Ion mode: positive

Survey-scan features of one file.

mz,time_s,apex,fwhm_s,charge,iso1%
634.731,250,5.5e4,2,-,-
947.586,250,5.5e4,3,-,-
645.077,250,1.2e5,3,2,71
644.907,250,1.2e5,2,3,73
645.734,250,1.1e5,3,3,63
761.475,250,8.2e4,3,-,-
770.486,250,7.4e4,3,-,-
762.468,250,6.1e4,3,-,-
637.402,250,5.6e4,3,-,-
771.475,250,5.5e4,3,1,44
652.246,251,1.0e5,2,3,78
770.284,251,7.0e4,2,-,-
779.288,251,6.3e4,3,-,-
779.087,251,5.9e4,3,-,-
562.353,251,5.6e4,2,-,-
652.083,251,5.4e4,3,3,169
653.071,251,9.5e4,3,3,67
659.586,251,9.4e4,2,3,64
659.753,251,8.8e4,2,-,-
660.410,251,8.1e4,3,3,84
568.786,251,6.6e4,3,-,-
660.244,251,6.1e4,2,3,115
652.906,251,5.8e4,3,3,172
575.077,251,5.7e4,2,-,-
568.639,251,5.7e4,2,1,52
787.893,251,5.4e4,3,-,-
667.747,251,7.8e4,3,3,72
666.921,251,6.8e4,2,3,80
574.932,251,6.5e4,2,-,-
667.091,252,8.8e4,3,2,55
674.257,252,5.8e4,3,3,88
681.766,252,6.0e4,2,-,-
587.651,252,5.8e4,3,-,-
581.219,252,5.6e4,3,-,-
581.366,252,5.5e4,2,-,-
593.945,252,5.7e4,3,1,29
435.167,256,1.4e5,3,1,17
246.244,256,1.3e5,2,-,-
187.127,256,7.6e4,3,1,9
261.110,264,1.3e5,3,1,12
214.920,271,8.1e5,1,1,4
84.961,271,7.1e5,1,-,-
186.925,271,1.7e5,2,-,-
158.154,279,7.2e4,3,1,9
274.276,294,4.4e5,3,1,13
616.177,298,1.1e5,3,1,33
214.920,301,8.2e5,1,1,4
84.960,301,6.8e5,1,-,-
125.987,301,1.8e5,106,-,-
242.285,307,1.9e5,3,1,12
387.323,320,7.2e4,3,1,18
459.245,327,6.6e5,3,1,19
475.221,327,1.4e5,3,1,18
413.337,329,1.1e5,3,1,19
84.961,331,6.4e5,1,-,-
354.284,337,9.2e4,3,1,14
359.239,337,6.5e4,3,1,14
337.105,337,1.8e5,3,1,15
468.310,337,1.5e5,3,1,19
282.281,344,3.9e5,3,1,15
452.278,346,6.8e4,3,1,18
494.326,348,3.6e5,4,1,19
372.309,349,5.5e4,3,1,17
299.220,351,1.1e5,3,1,13
520.341,354,1.2e5,3,1,21
482.325,357,9.7e4,3,1,20
568.337,359,5.8e4,3,1,26
478.294,360,2.1e5,3,1,18
502.293,360,6.7e4,3,1,22
214.920,361,7.9e5,1,-,-
84.961,361,6.7e5,1,-,-
542.321,361,2.8e5,3,1,22
520.341,361,1.7e6,3,1,19
544.339,361,2.0e5,3,1,23
520.571,361,7.1e4,3,1,11
604.293,361,5.8e4,4,1,25
279.650,362,1.9e5,3,2,25
104.107,362,1.0e5,5,1,4
424.342,368,7.3e4,3,1,23
496.339,370,8.8e5,3,1,17
518.322,370,1.5e5,3,1,19
267.648,370,9.5e4,3,2,22
104.107,370,6.2e4,5,1,5
478.322,375,6.0e4,3,1,29
313.236,376,3.2e5,2,1,12
269.210,376,1.0e5,3,1,12
752.515,376,8.0e4,3,1,34
546.353,376,6.9e4,3,1,24
454.295,377,1.6e6,3,1,15
708.487,377,1.7e5,3,1,31
476.274,377,1.4e5,3,1,16
436.282,377,1.2e5,3,1,18
246.623,377,9.6e4,3,2,19
492.240,377,9.3e4,3,1,16
454.509,377,7.4e4,3,1,5
664.462,377,2.2e5,4,1,29
494.291,378,1.3e5,3,2,48
497.345,379,3.1e6,4,1,18
267.648,379,1.1e6,4,2,23
496.567,379,7.4e5,4,1,22
515.317,379,7.2e5,3,2,50
991.670,379,4.4e5,2,1,47
496.741,379,3.4e5,3,1,30
580.292,379,2.7e5,4,1,21
496.854,379,2.6e5,3,-,-
762.981,379,1.7e5,3,2,78
478.330,379,1.6e5,3,1,19
599.439,379,1.6e5,2,1,23
497.854,379,1.6e5,3,-,-
497.963,379,1.3e5,3,-,-
507.324,379,7.4e4,3,2,63
496.346,379,5.6e6,4,-,-
534.292,379,1.5e5,4,1,19
276.654,379,6.0e4,5,-,-
518.322,379,1.9e6,5,1,20
620.435,379,3.0e5,4,1,26
459.250,379,9.0e4,5,1,17
518.555,379,8.2e4,5,-,-
480.310,379,6.7e4,4,1,19
625.394,379,5.7e4,3,1,25
309.625,380,5.6e4,5,2,26
576.410,381,4.0e5,4,1,24
522.355,381,3.4e5,3,1,18
581.367,381,6.5e4,3,1,25
532.387,381,4.0e5,4,1,21
544.337,381,6.2e4,3,1,19
104.107,381,1.0e5,7,1,4
537.341,381,8.6e4,4,1,22
488.357,382,2.7e5,4,1,20
493.312,382,1.6e5,4,1,20
444.332,383,1.3e5,4,1,19
400.343,383,5.2e5,3,1,19
405.261,383,2.0e5,4,1,16
449.289,383,1.7e5,4,1,20
361.235,383,1.1e5,4,1,17
125.987,383,1.0e5,6,1,3
518.257,386,1.5e5,3,1,17
480.310,386,2.6e6,3,1,21
502.292,386,2.6e5,3,1,18
339.291,386,1.4e5,3,1,16
475.213,386,1.2e5,3,-,-
480.531,386,1.2e5,3,1,20
499.284,386,5.8e4,1,-,-
462.298,387,1.6e5,3,1,18
520.307,387,8.1e4,3,2,50
544.337,387,1.4e6,5,1,23
544.576,387,6.0e4,5,1,3
560.312,388,7.8e4,5,1,19
478.277,388,6.0e4,3,2,43
522.359,388,4.1e6,4,1,48
280.657,388,3.8e5,4,2,24
522.589,388,3.4e5,3,1,19
522.771,388,1.2e5,3,1,36
522.884,388,7.9e4,3,-,-
606.307,388,6.6e4,5,1,23
541.329,388,6.1e4,3,2,52
438.301,389,3.4e6,4,1,26
460.281,389,2.6e5,4,1,16
438.511,389,2.1e5,4,1,21
499.302,389,1.5e5,2,2,47
504.344,389,8.7e4,4,1,20
433.202,389,8.6e4,4,1,16
438.678,389,8.5e4,4,1,40
457.271,389,5.8e4,4,2,47
426.359,389,5.9e5,4,1,20
482.362,389,3.9e5,3,1,19
238.627,389,1.4e5,4,2,21
476.246,389,1.2e5,4,1,15
214.920,391,7.2e5,1,-,-
84.961,391,6.5e5,1,-,-
383.206,393,1.6e5,3,1,14
464.315,397,1.4e6,4,1,20
486.293,397,8.7e4,4,1,19
464.531,397,6.5e4,4,1,7
502.262,397,5.9e4,4,1,18
251.636,398,5.5e4,4,2,24
508.378,398,1.2e5,3,1,22
548.374,399,1.7e5,3,1,23
358.368,399,1.6e5,3,1,20
468.310,399,8.8e4,3,1,16
510.355,401,2.4e5,3,1,21
368.352,401,5.9e4,3,1,21
327.252,402,4.0e5,3,1,13
283.223,402,1.4e5,4,1,13
452.313,404,1.2e5,4,1,18
125.987,407,9.7e4,30,-,-
452.313,411,2.4e5,3,1,17
428.373,412,4.9e5,3,1,21
482.325,413,1.3e5,3,1,18
341.306,413,8.1e4,3,1,18
524.372,415,2.0e5,3,1,20
454.387,415,8.2e4,3,1,24
425.215,420,8.5e4,3,-,-
214.920,421,7.3e5,1,-,-
84.961,421,6.2e5,1,-,-
725.554,421,1.0e5,2,1,33
782.565,421,9.7e4,2,1,37
260.641,421,1.6e5,4,2,23
520.273,421,1.4e5,4,1,17
501.298,421,1.1e5,3,2,46
482.326,422,3.5e6,4,1,29
504.307,422,6.0e5,4,1,19
464.315,422,3.7e5,4,1,18
341.307,422,2.9e5,4,1,17
482.550,422,2.2e5,4,1,23
482.723,422,8.3e4,4,-,-
477.230,422,6.7e4,3,1,17
482.834,422,5.8e4,3,1,45
522.322,423,1.4e5,3,2,49
524.376,423,4.5e6,5,1,53
524.607,423,3.6e5,4,1,23
524.789,423,1.3e5,4,1,40
524.902,423,1.1e5,3,-,-
525.901,423,6.7e4,2,-,-
487.279,423,7.9e4,4,-,-
546.353,424,2.0e6,4,1,24
281.666,424,2.9e5,4,2,24
562.328,424,1.2e5,4,1,22
546.593,424,9.2e4,4,1,7
543.344,424,8.9e4,3,2,51
608.324,424,7.7e4,4,1,24
104.106,425,9.4e4,7,1,4
508.341,428,1.7e5,3,1,20
550.388,429,3.4e5,3,1,23
572.368,429,5.8e4,6,1,24
526.314,432,1.3e5,10,1,21
303.233,433,1.2e5,3,1,18
782.565,433,1.6e5,6,1,37
725.555,433,1.6e5,6,1,34
735.420,433,1.1e5,3,1,36
252.643,433,9.5e4,4,2,22
466.332,434,3.6e6,4,1,31
488.312,434,6.0e5,3,1,15
466.549,434,2.5e5,4,1,18
466.721,434,9.5e4,4,1,36
504.280,434,9.0e4,4,1,19
294.315,434,6.8e4,3,1,18
466.832,434,5.9e4,3,-,-
485.301,434,5.5e4,3,2,50
508.375,434,1.3e5,3,1,21
510.391,435,1.7e5,3,1,21
532.379,435,1.0e5,4,1,21
456.404,436,1.2e5,3,1,22
492.345,439,2.0e5,3,1,18
492.345,445,8.3e4,4,-,-
329.250,448,6.3e5,3,1,19
367.194,448,1.6e5,3,1,17
385.167,448,6.5e4,3,1,20
373.210,448,6.5e4,3,1,20
214.921,450,7.3e5,1,-,-
84.961,450,5.5e5,1,-,-
742.501,453,4.6e5,2,1,37
735.398,453,6.8e5,3,1,33
714.469,454,6.1e5,3,1,39
473.193,454,4.2e5,3,1,20
307.131,454,1.2e5,3,1,12
719.427,454,4.0e6,4,1,62
719.696,454,2.6e5,3,1,27
719.806,454,9.3e4,2,-,-
719.910,454,9.1e4,3,1,28
720.042,454,6.1e4,3,1,61
741.404,455,6.2e4,3,-,-
717.409,455,5.2e5,2,1,34
305.248,455,2.0e6,3,1,20
760.586,455,7.4e5,38,1,34
703.577,455,4.4e5,6,1,33
783.567,455,3.0e5,3,-,-
808.582,455,2.8e5,3,1,35
786.600,455,2.1e5,44,1,37
287.239,455,2.1e5,3,1,17
726.558,455,1.5e5,3,-,-
343.196,455,1.5e5,3,1,17
361.169,455,1.4e5,4,1,18
780.551,455,1.1e5,3,1,33
269.227,455,6.7e4,3,-,-
349.211,456,8.4e4,4,1,16
758.567,456,7.4e4,45,-,-
368.426,458,1.1e5,3,1,21
331.266,459,1.9e5,2,1,18
725.554,461,9.1e5,3,1,34
263.237,461,3.8e5,3,1,14
337.169,461,1.6e5,4,1,15
245.227,461,9.0e4,4,1,17
806.564,461,6.3e4,3,1,38
850.552,461,6.1e4,3,1,35
768.580,461,5.9e4,3,1,35
782.565,462,1.4e6,3,1,43
808.582,462,5.8e5,3,1,37
780.551,462,2.0e5,3,1,36
782.851,462,6.3e4,3,1,9
313.273,464,7.9e4,3,1,18
282.222,468,1.2e5,3,1,17
339.291,469,7.4e4,3,1,19
198.185,470,6.0e4,117,-,-
307.264,471,6.3e4,3,1,17
139.988,474,9.0e4,26,-,-
494.362,479,4.2e5,4,1,20
516.344,479,1.2e5,4,1,20
520.377,481,1.3e5,4,1,22
406.329,482,1.1e5,6,1,20
338.342,482,8.2e4,4,1,18
782.565,489,2.1e6,3,1,45
725.554,489,1.1e6,3,1,32
808.582,489,8.7e5,3,1,36
780.551,489,3.1e5,3,1,39
806.564,489,9.0e4,3,1,37
782.851,489,8.8e4,3,1,14
756.550,489,7.7e4,3,1,29
768.576,489,7.3e4,3,1,35
754.537,489,7.3e4,3,1,37
850.552,489,6.3e4,4,1,38
196.171,493,2.0e5,116,-,-
391.283,515,7.5e4,5,1,22
413.266,516,5.9e5,5,1,19
338.342,525,5.7e5,3,1,17
553.387,573,1.6e5,3,1,25
531.408,573,7.4e4,3,1,29
429.373,613,9.4e4,4,-,-
144.984,635,1.6e6,2,1,3
103.956,635,9.4e5,2,1,1
493.312,635,9.1e4,2,1,21
537.342,635,8.1e4,2,1,23
449.289,635,7.6e4,3,1,20
581.367,635,6.4e4,2,1,26
413.266,635,5.8e4,2,1,23
124.088,635,2.9e5,6,-,-
226.952,635,7.3e4,2,-,-
850.552,636,4.4e5,1,1,38
876.569,636,3.4e5,1,1,35
247.167,636,1.7e5,1,-,-
824.549,636,1.6e5,2,1,18
878.581,636,1.4e5,2,-,-
349.184,636,6.7e4,2,-,-
782.568,636,2.1e6,2,1,41
808.582,636,1.8e6,2,1,35
810.596,636,7.9e5,2,1,27
756.551,636,1.8e5,2,-,-
798.541,636,1.5e5,1,-,-
834.593,636,1.2e5,1,1,31
725.554,636,1.0e5,1,1,37
782.850,636,8.9e4,2,-,-
727.569,636,7.3e4,1,1,37
230.141,636,7.0e4,5,-,-
214.918,636,2.9e5,2,-,-
812.613,636,2.1e5,2,-,-
758.567,636,7.4e4,1,1,22
780.554,636,6.8e4,2,1,32
239.966,636,6.0e4,1,-,-
760.586,636,4.2e6,2,1,34
786.600,636,2.7e6,2,1,42
788.615,636,1.1e6,2,1,30
734.567,636,3.2e5,2,1,33
399.769,636,2.5e5,2,2,43
703.572,636,2.4e5,2,1,37
412.776,636,1.8e5,2,2,45
760.863,636,1.5e5,2,-,-
744.555,636,1.5e5,2,1,35
705.587,636,1.5e5,2,1,29
141.984,636,1.1e5,2,-,-
478.329,636,1.0e5,2,1,21
786.882,636,9.6e4,2,-,-
746.594,636,8.5e4,2,1,35
774.606,636,8.4e4,2,1,37
413.784,636,8.0e4,2,2,38
506.359,636,7.9e4,2,1,28
813.680,636,7.4e4,1,-,-
603.534,636,6.9e4,2,1,36
504.343,636,6.4e4,2,1,22
731.602,636,6.3e4,2,1,44
139.988,637,2.7e5,3,-,-
271.916,637,8.7e4,6,-,-
230.889,637,7.5e4,2,-,-
137.987,637,1.1e5,4,1,13
96.962,637,5.5e4,5,-,-
172.957,638,5.4e4,3,-,-
128.951,639,2.1e5,28,1,3
113.964,639,3.2e5,31,1,3
89.507,639,5.4e4,6,-,-
158.961,641,6.2e4,14,-,-
125.987,641,2.2e5,17,-,-
130.967,641,1.9e5,14,-,-
97.992,642,6.1e4,16,-,-
154.991,655,8.8e4,31,-,-
214.920,660,8.5e5,1,-,-
84.961,660,7.1e5,1,-,-
141.960,660,1.9e5,39,-,-
214.920,690,8.1e5,1,-,-
84.961,690,7.7e5,1,1,1
474.840,690,1.7e5,2,-,-
344.880,690,1.5e5,2,-,-
298.046,690,8.6e4,2,-,-
